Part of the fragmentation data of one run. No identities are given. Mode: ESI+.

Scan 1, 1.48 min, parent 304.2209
142.005 : 53, 156.171 : 63, 186.146 : 65, 193.132 : 48, 263.898 : 100, 266.188 : 62, 271.928 : 63, 284.232 : 48, 285.945 : 49, 290.946 : 57

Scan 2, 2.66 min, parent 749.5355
116.106 : 66, 158.114 : 100, 186.149 : 30, 374.734 : 32, 399.000 : 33, 434.311 : 29, 540.517 : 31, 591.416 : 79, 592.421 : 49, 689.951 : 31

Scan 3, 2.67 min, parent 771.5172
323.089 : 25, 422.246 : 25, 440.918 : 25, 525.731 : 25, 573.408 : 66, 595.392 : 100, 596.396 : 46, 613.403 : 83, 614.405 : 39, 638.322 : 27

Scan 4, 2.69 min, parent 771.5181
106.030 : 27, 243.223 : 26, 340.043 : 26, 483.354 : 26, 574.409 : 42, 595.395 : 100, 597.403 : 27, 613.404 : 56, 615.393 : 26, 663.434 : 26

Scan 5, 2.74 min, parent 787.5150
550.337 : 26, 612.386 : 22, 614.386 : 100, 615.389 : 52, 616.394 : 24, 710.443 : 68, 726.438 : 48, 727.441 : 42, 769.479 : 30, 770.477 : 25

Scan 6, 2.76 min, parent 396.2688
156.141 : 7, 206.994 : 7, 254.057 : 9, 308.709 : 12, 315.206 : 7, 316.710 : 33, 317.211 : 100, 317.711 : 43, 318.209 : 9, 394.246 : 18

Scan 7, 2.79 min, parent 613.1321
166.092 : 9, 219.765 : 9, 275.031 : 9, 318.054 : 100, 319.051 : 14, 485.539 : 9, 559.039 : 10, 564.802 : 9, 595.360 : 9, 607.318 : 10

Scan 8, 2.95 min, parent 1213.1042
129.068 : 17, 158.973 : 21, 202.151 : 11, 275.039 : 100, 276.044 : 11, 277.037 : 62, 292.067 : 35, 294.066 : 17, 922.012 : 45, 923.002 : 14

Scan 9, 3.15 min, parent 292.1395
129.069 : 52, 158.975 : 68, 160.973 : 64, 206.162 : 52, 217.151 : 60, 232.160 : 51, 254.870 : 48, 275.037 : 100, 277.033 : 88, 290.190 : 48

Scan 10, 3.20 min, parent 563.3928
208.264 : 8, 292.130 : 100, 293.135 : 31, 294.199 : 8, 373.264 : 8, 381.162 : 9, 481.108 : 10, 484.312 : 9, 544.190 : 8, 547.323 : 9

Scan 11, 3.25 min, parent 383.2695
220.140 : 11, 224.125 : 11, 295.205 : 14, 304.214 : 100, 304.714 : 27, 305.212 : 10, 313.210 : 11, 363.204 : 10, 366.202 : 12, 381.313 : 11

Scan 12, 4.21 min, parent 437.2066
113.080 : 69, 316.985 : 77, 325.120 : 75, 334.935 : 82, 338.707 : 89, 339.220 : 83, 382.343 : 100, 382.993 : 76, 415.029 : 82, 419.678 : 73

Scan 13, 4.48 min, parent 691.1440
106.081 : 11, 184.070 : 13, 274.091 : 9, 356.057 : 90, 357.059 : 32, 358.054 : 100, 359.056 : 20, 360.049 : 15, 534.364 : 9, 554.884 : 10

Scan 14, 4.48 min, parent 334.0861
128.063 : 7, 129.070 : 9, 130.073 : 7, 158.976 : 81, 159.979 : 11, 160.974 : 47, 275.037 : 100, 276.041 : 17, 277.036 : 72, 278.036 : 12

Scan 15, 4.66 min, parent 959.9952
318.233 : 73, 358.963 : 77, 812.809 : 84, 831.026 : 75, 840.499 : 86, 884.692 : 77, 917.941 : 94, 936.928 : 75, 957.439 : 78, 957.984 : 100

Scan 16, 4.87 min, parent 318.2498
118.886 : 79, 138.120 : 63, 164.110 : 63, 224.969 : 68, 242.906 : 83, 257.956 : 67, 278.141 : 64, 279.117 : 80, 300.063 : 64, 316.224 : 100

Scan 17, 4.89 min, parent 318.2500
144.075 : 51, 175.102 : 36, 203.898 : 39, 213.026 : 55, 256.256 : 37, 277.024 : 48, 286.973 : 59, 298.972 : 37, 302.363 : 43, 316.231 : 100

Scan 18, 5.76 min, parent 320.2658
110.943 : 31, 186.934 : 29, 239.070 : 31, 252.914 : 31, 256.119 : 30, 275.892 : 30, 283.900 : 37, 298.924 : 36, 306.284 : 31, 318.241 : 100

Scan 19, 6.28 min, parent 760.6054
137.114 : 8, 164.998 : 9, 184.073 : 100, 184.134 : 9, 185.080 : 7, 372.196 : 7, 574.469 : 8, 665.567 : 7, 757.538 : 13, 758.564 : 19

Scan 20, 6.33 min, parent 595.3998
121.071 : 79, 226.952 : 77, 232.075 : 80, 295.196 : 74, 410.958 : 77, 468.713 : 84, 478.894 : 91, 552.646 : 96, 577.358 : 93, 592.350 : 100

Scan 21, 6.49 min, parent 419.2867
179.127 : 63, 224.283 : 63, 239.988 : 67, 321.207 : 71, 339.217 : 66, 343.198 : 100, 347.953 : 63, 369.832 : 66, 398.317 : 62, 416.778 : 85

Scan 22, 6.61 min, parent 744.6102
152.034 : 8, 184.074 : 100, 185.079 : 10, 195.120 : 8, 407.798 : 9, 421.200 : 8, 611.640 : 8, 740.547 : 8, 741.523 : 8, 742.564 : 13

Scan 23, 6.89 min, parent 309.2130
153.869 : 72, 158.965 : 63, 160.970 : 50, 172.075 : 65, 199.021 : 63, 202.081 : 54, 204.916 : 55, 269.144 : 67, 290.895 : 100, 307.148 : 54

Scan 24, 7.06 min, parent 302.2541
173.175 : 43, 218.911 : 47, 242.048 : 40, 259.999 : 45, 260.127 : 43, 262.072 : 43, 268.896 : 47, 275.949 : 40, 300.232 : 42, 300.297 : 100

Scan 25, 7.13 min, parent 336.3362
121.101 : 23, 133.103 : 12, 137.133 : 15, 177.156 : 15, 182.151 : 15, 184.165 : 14, 254.245 : 14, 301.287 : 50, 319.298 : 100, 320.304 : 30

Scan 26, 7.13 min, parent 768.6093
184.075 : 100, 185.074 : 10, 186.087 : 6, 263.065 : 7, 302.252 : 6, 638.286 : 7, 742.969 : 7, 743.951 : 8, 764.549 : 7, 766.572 : 12

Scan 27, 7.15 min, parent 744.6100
105.120 : 7, 184.073 : 100, 185.075 : 11, 299.147 : 7, 376.098 : 8, 383.192 : 7, 437.029 : 7, 442.285 : 7, 544.107 : 7, 742.566 : 8

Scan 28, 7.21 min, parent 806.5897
124.997 : 8, 177.117 : 7, 184.074 : 100, 262.936 : 9, 430.920 : 7, 488.160 : 9, 603.539 : 10, 623.504 : 10, 624.499 : 8, 757.223 : 10

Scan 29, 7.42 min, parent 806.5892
144.009 : 10, 146.983 : 10, 181.025 : 11, 184.074 : 100, 193.024 : 10, 205.118 : 9, 478.321 : 11, 540.313 : 9, 680.411 : 9, 712.721 : 9

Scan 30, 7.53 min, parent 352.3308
95.056 : 7, 101.064 : 7, 151.113 : 7, 259.945 : 7, 264.263 : 6, 298.223 : 6, 307.295 : 7, 335.294 : 100, 336.298 : 18, 350.181 : 8

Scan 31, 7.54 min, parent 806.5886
124.997 : 7, 163.017 : 7, 184.074 : 100, 326.183 : 8, 374.301 : 17, 422.655 : 9, 536.233 : 8, 687.357 : 8, 698.811 : 7, 719.712 : 8

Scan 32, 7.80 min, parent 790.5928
166.058 : 10, 184.073 : 100, 185.078 : 14, 508.369 : 9, 526.242 : 12, 574.503 : 9, 587.537 : 11, 707.139 : 10, 786.594 : 21, 787.593 : 15

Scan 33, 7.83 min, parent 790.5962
146.982 : 9, 184.073 : 100, 185.079 : 10, 304.838 : 9, 580.724 : 9, 721.463 : 9, 786.590 : 21, 787.603 : 13, 788.028 : 9, 788.589 : 17

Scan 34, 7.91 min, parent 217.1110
109.036 : 60, 153.934 : 68, 155.106 : 51, 191.138 : 63, 213.075 : 67, 215.060 : 100, 215.148 : 55

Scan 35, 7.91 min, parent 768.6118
125.002 : 4, 157.054 : 3, 184.074 : 100, 184.140 : 3, 185.076 : 9, 219.930 : 3, 359.186 : 4, 454.251 : 3, 757.555 : 4, 766.581 : 5

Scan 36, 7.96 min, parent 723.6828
184.072 : 23, 301.252 : 100, 301.755 : 52, 302.254 : 12, 441.288 : 10, 441.887 : 33, 442.889 : 12, 582.520 : 32, 583.024 : 36, 583.526 : 10

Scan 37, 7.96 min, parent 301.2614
159.173 : 9, 161.868 : 10, 163.115 : 10, 181.158 : 8, 265.251 : 13, 282.187 : 12, 282.277 : 100, 283.285 : 27, 284.272 : 11, 299.186 : 15

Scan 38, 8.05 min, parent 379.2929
99.120 : 74, 102.035 : 57, 131.002 : 55, 207.132 : 72, 318.052 : 64, 338.758 : 63, 352.164 : 57, 377.137 : 60, 377.268 : 100, 377.320 : 90

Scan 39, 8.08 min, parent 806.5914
139.905 : 9, 146.981 : 35, 148.886 : 14, 166.063 : 11, 172.195 : 10, 184.074 : 100, 185.081 : 16, 438.736 : 10, 601.513 : 12, 798.276 : 9

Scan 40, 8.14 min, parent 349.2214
151.093 : 88, 232.166 : 82, 264.238 : 82, 266.305 : 100, 288.246 : 82, 301.246 : 92, 305.251 : 85, 322.206 : 73, 327.229 : 86, 347.182 : 83

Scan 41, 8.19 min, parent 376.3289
158.088 : 100, 162.010 : 76, 199.777 : 75, 204.188 : 83, 209.135 : 83, 227.885 : 77, 250.087 : 79, 337.892 : 82, 344.145 : 82, 357.059 : 89

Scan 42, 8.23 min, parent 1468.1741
128.974 : 11, 184.073 : 73, 185.076 : 12, 731.540 : 10, 734.567 : 100, 735.566 : 35, 737.555 : 13, 748.566 : 9, 756.436 : 11, 818.618 : 8

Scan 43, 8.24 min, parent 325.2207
119.090 : 100, 189.038 : 61, 197.084 : 80, 232.782 : 70, 264.243 : 57, 281.092 : 70, 307.296 : 61, 323.222 : 84, 323.268 : 75, 323.311 : 58

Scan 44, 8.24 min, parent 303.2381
137.133 : 30, 158.973 : 38, 160.078 : 47, 167.129 : 42, 186.005 : 38, 203.177 : 39, 212.231 : 42, 228.874 : 30, 243.114 : 31, 301.129 : 100

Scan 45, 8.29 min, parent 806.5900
155.014 : 5, 164.991 : 6, 184.073 : 100, 185.084 : 6, 478.319 : 7, 503.340 : 5, 600.527 : 6, 802.577 : 7, 804.521 : 5, 804.554 : 9

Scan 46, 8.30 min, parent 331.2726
105.072 : 49, 145.102 : 76, 149.136 : 78, 194.112 : 48, 237.912 : 47, 249.182 : 57, 261.183 : 62, 271.233 : 47, 313.246 : 100, 329.142 : 55

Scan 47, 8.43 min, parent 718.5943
100.011 : 8, 183.830 : 7, 184.073 : 100, 185.078 : 10, 367.201 : 7, 415.058 : 7, 490.325 : 7, 694.536 : 7, 714.433 : 7, 716.553 : 6

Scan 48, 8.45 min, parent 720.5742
184.072 : 100, 185.078 : 14, 186.076 : 9, 226.948 : 8, 580.843 : 9, 666.137 : 8, 716.997 : 9, 717.498 : 9, 717.548 : 8, 718.574 : 16

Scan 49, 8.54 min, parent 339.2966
140.000 : 88, 202.998 : 59, 278.350 : 65, 280.109 : 70, 295.176 : 61, 296.185 : 67, 309.230 : 100, 337.146 : 80, 337.244 : 83, 337.286 : 82

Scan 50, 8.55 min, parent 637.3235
147.117 : 26, 337.023 : 100, 393.087 : 53, 469.112 : 19, 470.126 : 19, 525.179 : 64, 526.183 : 24, 581.244 : 83, 582.250 : 46, 583.246 : 21

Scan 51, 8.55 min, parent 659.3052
184.081 : 32, 330.299 : 36, 339.288 : 100, 340.303 : 34, 343.030 : 32, 563.390 : 33, 571.170 : 27, 639.315 : 38, 641.326 : 27, 657.356 : 43

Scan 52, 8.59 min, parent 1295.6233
575.858 : 7, 617.598 : 7, 637.306 : 11, 638.310 : 12, 648.196 : 6, 659.288 : 100, 660.289 : 33, 661.284 : 18, 698.486 : 7, 756.546 : 20

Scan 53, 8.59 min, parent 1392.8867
165.997 : 8, 544.186 : 9, 620.345 : 8, 697.474 : 20, 698.471 : 7, 755.527 : 7, 756.551 : 100, 757.554 : 36, 758.565 : 14, 760.586 : 14

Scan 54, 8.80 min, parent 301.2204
191.105 : 16, 193.052 : 12, 240.037 : 13, 240.231 : 11, 247.210 : 13, 249.816 : 16, 257.244 : 21, 258.249 : 100, 259.266 : 16, 278.002 : 13

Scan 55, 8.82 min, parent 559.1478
158.978 : 71, 226.046 : 90, 281.055 : 72, 281.192 : 70, 288.018 : 76, 299.068 : 67, 301.211 : 99, 372.099 : 87, 373.099 : 100, 374.105 : 66

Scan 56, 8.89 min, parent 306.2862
141.125 : 80, 147.114 : 77, 178.810 : 80, 221.216 : 100, 247.780 : 80, 264.141 : 98, 287.138 : 77, 303.270 : 91, 304.150 : 97, 304.302 : 80

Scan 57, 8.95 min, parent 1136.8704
184.068 : 17, 319.377 : 13, 573.474 : 15, 697.470 : 20, 755.538 : 14, 756.546 : 100, 757.557 : 41, 758.543 : 17, 780.550 : 15, 782.565 : 37

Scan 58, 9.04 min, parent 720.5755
165.093 : 7, 166.092 : 7, 184.074 : 100, 185.075 : 11, 265.251 : 7, 291.144 : 15, 425.277 : 7, 679.477 : 7, 718.314 : 7, 718.574 : 36

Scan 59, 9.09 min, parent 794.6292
146.981 : 8, 152.156 : 4, 184.073 : 100, 185.075 : 7, 649.511 : 4, 747.487 : 4, 756.549 : 7, 757.549 : 6, 790.566 : 13, 792.586 : 6

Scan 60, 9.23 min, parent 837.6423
147.986 : 16, 184.072 : 100, 186.078 : 11, 244.138 : 11, 536.232 : 11, 551.508 : 11, 577.520 : 12, 771.500 : 16, 833.579 : 18, 834.583 : 22

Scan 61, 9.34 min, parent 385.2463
120.051 : 46, 198.191 : 52, 229.066 : 51, 296.110 : 50, 296.196 : 64, 313.202 : 69, 381.309 : 49, 381.764 : 54, 382.295 : 100, 383.237 : 90

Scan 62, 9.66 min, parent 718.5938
119.083 : 7, 184.073 : 100, 185.080 : 10, 235.140 : 9, 311.263 : 7, 405.231 : 7, 441.256 : 7, 555.301 : 8, 579.894 : 7, 652.783 : 7

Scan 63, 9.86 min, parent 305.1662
149.029 : 37, 199.173 : 37, 213.115 : 31, 275.037 : 41, 300.115 : 40, 301.123 : 18, 303.102 : 100, 303.143 : 39, 303.225 : 33

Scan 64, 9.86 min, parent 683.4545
177.119 : 92, 329.244 : 100, 478.326 : 70, 481.859 : 82, 503.277 : 70, 527.154 : 73, 568.449 : 72, 613.337 : 83, 653.103 : 68, 681.406 : 93

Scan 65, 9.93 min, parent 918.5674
146.981 : 55, 577.520 : 39, 599.497 : 44, 677.984 : 51, 723.488 : 37, 782.565 : 100, 783.561 : 53, 784.581 : 35, 789.976 : 53, 850.560 : 38

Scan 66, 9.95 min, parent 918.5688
146.982 : 30, 479.325 : 32, 599.501 : 35, 677.976 : 31, 723.486 : 44, 782.564 : 100, 783.571 : 53, 789.983 : 28, 850.556 : 37, 851.560 : 40

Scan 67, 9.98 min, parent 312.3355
112.016 : 93, 180.156 : 68, 247.971 : 69, 255.811 : 68, 258.199 : 100, 265.134 : 77, 268.058 : 72, 305.825 : 79, 310.135 : 84, 310.337 : 71

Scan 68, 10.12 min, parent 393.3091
128.954 : 23, 149.024 : 100, 168.038 : 27, 171.942 : 22, 196.068 : 22, 213.921 : 22, 270.111 : 24, 295.190 : 23, 353.362 : 22, 391.257 : 27

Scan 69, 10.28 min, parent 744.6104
137.828 : 7, 184.073 : 100, 312.837 : 6, 313.267 : 6, 337.286 : 7, 574.502 : 7, 736.580 : 8, 740.547 : 12, 742.538 : 7, 742.604 : 8

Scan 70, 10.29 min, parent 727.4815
184.074 : 100, 185.076 : 46, 265.968 : 40, 421.192 : 40, 522.238 : 42, 538.410 : 43, 657.385 : 87, 657.626 : 57, 669.443 : 76, 725.514 : 43

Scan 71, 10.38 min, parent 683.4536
165.016 : 92, 291.955 : 68, 337.021 : 68, 342.968 : 64, 600.200 : 82, 613.336 : 92, 614.546 : 70, 635.334 : 82, 652.620 : 72, 681.495 : 100

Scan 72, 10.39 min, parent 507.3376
149.010 : 98, 179.071 : 72, 238.898 : 90, 254.143 : 100, 375.940 : 78, 397.300 : 76, 433.255 : 98, 437.237 : 86, 438.248 : 97, 451.246 : 79

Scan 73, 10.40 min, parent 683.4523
163.011 : 58, 214.119 : 72, 294.940 : 73, 346.247 : 100, 409.330 : 61, 638.824 : 62, 642.994 : 58, 651.320 : 57, 681.267 : 78, 681.419 : 59

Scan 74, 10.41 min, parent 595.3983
118.082 : 60, 137.126 : 57, 265.167 : 60, 375.000 : 56, 378.359 : 79, 408.244 : 70, 419.226 : 56, 525.297 : 80, 556.333 : 57, 574.553 : 100

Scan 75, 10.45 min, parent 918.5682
146.982 : 29, 577.517 : 21, 599.498 : 27, 723.493 : 29, 724.496 : 37, 782.565 : 100, 783.568 : 53, 850.556 : 27, 851.571 : 23, 852.550 : 16

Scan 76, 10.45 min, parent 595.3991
262.256 : 100, 280.268 : 63, 358.895 : 82, 439.194 : 61, 525.282 : 63, 526.294 : 99, 574.560 : 69, 592.329 : 63, 592.414 : 61, 593.413 : 82

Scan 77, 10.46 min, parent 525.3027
179.143 : 74, 186.084 : 60, 270.316 : 67, 311.140 : 61, 381.333 : 55, 455.278 : 53, 485.363 : 100, 510.357 : 53, 522.321 : 88, 523.271 : 92

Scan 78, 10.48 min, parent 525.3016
187.057 : 83, 200.092 : 70, 227.200 : 76, 292.751 : 75, 346.907 : 70, 355.234 : 73, 416.104 : 76, 474.295 : 100, 522.340 : 75, 523.470 : 72

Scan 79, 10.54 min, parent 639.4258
233.019 : 54, 313.267 : 71, 375.192 : 54, 458.408 : 62, 523.052 : 56, 553.313 : 62, 558.255 : 53, 569.308 : 74, 636.438 : 65, 637.376 : 100

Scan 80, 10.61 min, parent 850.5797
146.982 : 45, 184.073 : 18, 467.259 : 11, 577.518 : 29, 578.517 : 17, 599.500 : 37, 600.501 : 19, 723.492 : 33, 782.567 : 100, 783.570 : 43

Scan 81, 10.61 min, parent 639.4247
107.085 : 90, 129.988 : 93, 155.066 : 87, 199.091 : 98, 255.232 : 100, 516.719 : 92, 568.359 : 98, 602.362 : 98, 621.386 : 85, 637.362 : 92

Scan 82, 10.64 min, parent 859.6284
146.981 : 14, 184.072 : 7, 441.296 : 100, 442.303 : 49, 443.315 : 7, 573.480 : 7, 577.530 : 7, 675.532 : 11, 824.536 : 7, 850.566 : 9

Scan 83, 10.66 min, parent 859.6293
146.981 : 15, 179.183 : 5, 184.076 : 7, 441.297 : 100, 442.300 : 51, 443.305 : 6, 551.507 : 6, 605.359 : 6, 653.541 : 10, 675.534 : 17

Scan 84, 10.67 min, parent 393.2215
135.112 : 53, 151.028 : 66, 161.087 : 49, 249.138 : 47, 325.063 : 49, 331.171 : 56, 335.173 : 54, 391.196 : 100, 391.245 : 47, 391.288 : 47

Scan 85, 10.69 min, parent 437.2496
98.116 : 71, 186.981 : 81, 248.112 : 97, 275.100 : 75, 312.345 : 95, 324.131 : 100, 354.137 : 96, 370.192 : 75, 435.069 : 82, 435.189 : 82

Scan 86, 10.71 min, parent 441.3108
170.999 : 78, 173.081 : 65, 185.114 : 64, 226.951 : 67, 315.156 : 100, 377.230 : 67, 387.124 : 88, 432.516 : 76, 434.151 : 90, 438.237 : 82

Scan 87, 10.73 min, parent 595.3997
163.014 : 51, 206.117 : 53, 244.117 : 53, 252.265 : 94, 511.171 : 57, 526.172 : 53, 526.292 : 100, 553.694 : 52, 593.335 : 55, 593.512 : 56

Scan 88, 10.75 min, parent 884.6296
163.019 : 68, 305.977 : 100, 336.927 : 52, 578.522 : 79, 599.498 : 57, 723.491 : 76, 782.566 : 79, 783.565 : 75, 850.553 : 61, 882.609 : 53

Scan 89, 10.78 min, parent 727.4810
184.073 : 100, 223.135 : 86, 508.279 : 58, 523.503 : 56, 610.848 : 62, 685.429 : 62, 696.425 : 66, 698.685 : 56, 725.406 : 88, 725.474 : 69

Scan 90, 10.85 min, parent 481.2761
133.089 : 12, 232.133 : 15, 408.747 : 11, 411.241 : 15, 441.297 : 100, 442.301 : 24, 465.377 : 11, 471.695 : 15, 474.295 : 11, 478.289 : 11

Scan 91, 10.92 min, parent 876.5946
146.983 : 72, 441.296 : 65, 442.299 : 27, 455.311 : 61, 456.316 : 51, 457.316 : 27, 603.536 : 35, 625.516 : 51, 749.505 : 36, 808.583 : 100

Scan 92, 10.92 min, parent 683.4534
262.143 : 100, 263.120 : 54, 305.161 : 55, 319.217 : 60, 389.339 : 56, 460.318 : 73, 613.332 : 74, 619.993 : 55, 624.196 : 62, 651.406 : 56

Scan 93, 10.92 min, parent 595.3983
142.062 : 57, 221.083 : 63, 393.227 : 67, 414.122 : 66, 423.220 : 55, 525.285 : 92, 533.390 : 59, 561.847 : 67, 593.358 : 62, 593.881 : 100

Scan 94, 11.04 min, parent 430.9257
149.025 : 17, 169.012 : 11, 177.115 : 12, 226.952 : 100, 289.171 : 10, 387.242 : 10, 415.248 : 11, 429.203 : 15, 429.278 : 11, 429.320 : 23

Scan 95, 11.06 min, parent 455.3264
161.054 : 70, 165.014 : 66, 288.079 : 68, 315.154 : 100, 336.288 : 68, 350.306 : 84, 406.462 : 70, 410.376 : 65, 453.167 : 66, 453.280 : 82

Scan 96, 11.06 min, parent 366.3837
109.104 : 20, 159.970 : 17, 170.153 : 29, 240.233 : 21, 282.277 : 48, 310.306 : 25, 331.331 : 61, 349.348 : 100, 350.343 : 21, 364.173 : 32

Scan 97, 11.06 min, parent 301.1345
105.876 : 67, 184.008 : 49, 212.144 : 57, 257.245 : 43, 266.861 : 50, 278.081 : 48, 283.183 : 100, 298.257 : 54, 299.113 : 49, 299.230 : 48

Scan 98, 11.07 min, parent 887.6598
146.982 : 26, 226.949 : 17, 307.986 : 11, 455.314 : 100, 456.317 : 48, 599.498 : 16, 723.505 : 12, 724.486 : 13, 756.548 : 20, 757.564 : 11

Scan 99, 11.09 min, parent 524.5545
149.093 : 23, 191.103 : 29, 268.304 : 55, 269.300 : 100, 455.310 : 48, 456.332 : 32, 457.323 : 25, 490.316 : 30, 493.241 : 26, 522.316 : 23

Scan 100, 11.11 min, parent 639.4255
306.898 : 46, 375.200 : 50, 413.115 : 44, 495.258 : 48, 565.044 : 46, 569.311 : 100, 570.192 : 45, 628.399 : 47, 637.352 : 52, 637.445 : 50

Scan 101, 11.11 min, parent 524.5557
216.914 : 35, 268.300 : 100, 286.309 : 30, 455.317 : 45, 458.941 : 33, 506.520 : 55, 507.262 : 29, 518.847 : 30, 521.344 : 47, 522.538 : 28

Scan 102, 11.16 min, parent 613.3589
108.088 : 96, 285.022 : 77, 397.087 : 67, 410.854 : 75, 452.380 : 72, 456.426 : 77, 495.652 : 66, 503.255 : 70, 609.401 : 66, 610.350 : 100

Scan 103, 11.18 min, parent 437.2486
114.155 : 74, 124.999 : 79, 149.017 : 76, 175.089 : 74, 233.107 : 85, 257.967 : 77, 342.096 : 77, 399.461 : 76, 434.260 : 100, 435.376 : 85

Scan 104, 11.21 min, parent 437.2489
174.080 : 69, 216.918 : 69, 226.949 : 72, 236.990 : 69, 274.144 : 66, 297.200 : 74, 320.873 : 100, 349.190 : 88, 388.849 : 79, 434.239 : 74

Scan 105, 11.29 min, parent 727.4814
200.951 : 44, 243.934 : 45, 265.965 : 50, 322.218 : 56, 350.414 : 52, 590.489 : 100, 640.415 : 46, 657.438 : 48, 685.441 : 49, 725.431 : 66

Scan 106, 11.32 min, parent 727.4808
184.084 : 48, 226.950 : 79, 375.193 : 48, 589.472 : 100, 590.464 : 45, 628.504 : 50, 641.483 : 45, 686.466 : 45, 690.501 : 50, 725.437 : 59

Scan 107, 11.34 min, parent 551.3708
156.071 : 34, 185.084 : 35, 223.102 : 32, 224.146 : 34, 251.284 : 33, 298.354 : 31, 427.221 : 34, 481.260 : 100, 504.314 : 31, 507.496 : 30

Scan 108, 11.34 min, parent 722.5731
111.018 : 75, 286.859 : 100, 361.831 : 87, 417.132 : 86, 439.200 : 70, 497.697 : 81, 589.477 : 83, 615.505 : 78, 653.384 : 83, 657.357 : 77

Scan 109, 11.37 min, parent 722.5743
133.087 : 44, 158.963 : 43, 177.112 : 46, 353.231 : 48, 446.925 : 56, 467.329 : 43, 539.861 : 60, 542.323 : 47, 589.484 : 100, 720.386 : 45

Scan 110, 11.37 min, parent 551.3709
211.102 : 58, 257.130 : 54, 266.276 : 66, 305.155 : 51, 425.207 : 88, 467.195 : 51, 481.258 : 100, 503.256 : 57, 519.854 : 52, 522.880 : 54

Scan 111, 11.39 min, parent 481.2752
97.080 : 59, 276.081 : 59, 337.892 : 61, 396.124 : 63, 441.298 : 79, 442.303 : 76, 478.272 : 65, 478.793 : 62, 479.257 : 100, 479.328 : 89

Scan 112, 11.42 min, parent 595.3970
143.081 : 32, 186.092 : 32, 369.228 : 34, 490.303 : 28, 525.282 : 100, 526.287 : 65, 547.523 : 36, 573.107 : 30, 587.913 : 31, 593.361 : 39

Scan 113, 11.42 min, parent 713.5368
199.069 : 27, 263.159 : 30, 382.359 : 27, 446.492 : 27, 465.386 : 26, 647.560 : 43, 687.424 : 28, 700.926 : 27, 711.427 : 100, 711.517 : 40

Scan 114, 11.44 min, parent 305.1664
117.021 : 21, 149.037 : 28, 155.148 : 28, 190.062 : 29, 205.763 : 28, 216.981 : 22, 301.292 : 22, 303.105 : 100, 303.137 : 30, 303.191 : 29

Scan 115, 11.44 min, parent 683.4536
166.100 : 16, 237.118 : 18, 389.319 : 18, 549.467 : 18, 551.820 : 18, 592.893 : 19, 613.341 : 24, 615.492 : 100, 616.497 : 46, 617.498 : 20

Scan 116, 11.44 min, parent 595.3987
158.975 : 50, 237.121 : 60, 242.925 : 52, 320.004 : 50, 339.287 : 51, 525.280 : 100, 554.440 : 54, 592.406 : 56, 593.324 : 62, 593.370 : 81

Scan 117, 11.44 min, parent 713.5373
216.923 : 23, 226.955 : 29, 273.772 : 37, 359.171 : 24, 600.489 : 25, 622.424 : 24, 647.567 : 24, 656.352 : 23, 711.286 : 27, 711.424 : 100

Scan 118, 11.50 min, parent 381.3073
174.938 : 16, 188.109 : 12, 226.951 : 38, 243.944 : 32, 250.083 : 15, 311.007 : 20, 311.121 : 14, 351.376 : 13, 364.321 : 13, 379.202 : 100

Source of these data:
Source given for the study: Homo sapiens
Acquired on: maXis
Preparation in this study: Samples extracted with ethyl acetate or methanol; analysed by LC-MS/MS on a maXis qTOF instrument.
Clinical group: cystic fibrosis
Extract: ethyl acetate
Data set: Lung cysticFibrosis tandemMS
MassIVE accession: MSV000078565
